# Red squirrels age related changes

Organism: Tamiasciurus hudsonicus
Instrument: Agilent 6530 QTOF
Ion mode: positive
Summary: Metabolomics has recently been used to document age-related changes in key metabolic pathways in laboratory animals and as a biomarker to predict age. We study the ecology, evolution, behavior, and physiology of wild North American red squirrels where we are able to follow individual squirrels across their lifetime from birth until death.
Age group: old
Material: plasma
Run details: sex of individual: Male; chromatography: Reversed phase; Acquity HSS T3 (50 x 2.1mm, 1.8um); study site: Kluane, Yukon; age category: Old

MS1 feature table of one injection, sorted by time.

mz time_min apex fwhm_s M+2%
595.433 23.64 7.4e3 11 19
850.593 23.64 4.0e3 14 -
567.373 23.65 5.4e3 4 -
214.988 23.65 3.7e3 67 -
674.577 23.65 3.0e3 5 -
323.292 23.65 2.9e3 3 -
694.509 23.66 4.2e3 4 -
876.575 23.66 3.8e3 4 -
849.582 23.66 2.9e3 8 -
127.957 23.67 1.2e4 56 -
357.250 23.67 1.2e4 4 -
705.556 23.67 1.0e4 3 -
551.378 23.67 4.3e3 5 -
451.288 23.67 4.2e3 3 -
865.580 23.67 3.6e3 10 -
386.751 23.67 2.9e3 3 -
603.535 23.67 2.7e3 3 -
796.551 23.67 9.7e3 5 -
748.548 23.67 5.2e3 4 -
727.537 23.67 3.3e3 4 -
866.586 23.67 3.2e3 11 -
749.532 23.68 4.2e3 5 -
188.979 23.68 3.9e3 31 -
174.958 23.69 8.8e3 30 -
929.755 23.69 3.0e3 12 -
158.999 23.69 2.8e3 25 -
734.563 23.69 2.8e3 6 -
479.351 23.70 1.6e4 3 -
101.965 23.70 8.9e3 41 -
142.990 23.70 8.1e3 42 -
907.771 23.70 7.5e3 23 -
832.602 23.70 3.0e3 3 -
566.418 23.70 3.0e3 4 -
875.747 23.70 2.9e3 5 -
457.364 23.70 2.7e3 3 -
517.388 23.71 8.4e3 7 13
521.362 23.71 7.6e3 3 -
176.953 23.71 4.9e3 30 -
143.030 23.71 4.5e3 64 -
205.987 23.71 4.0e3 61 -
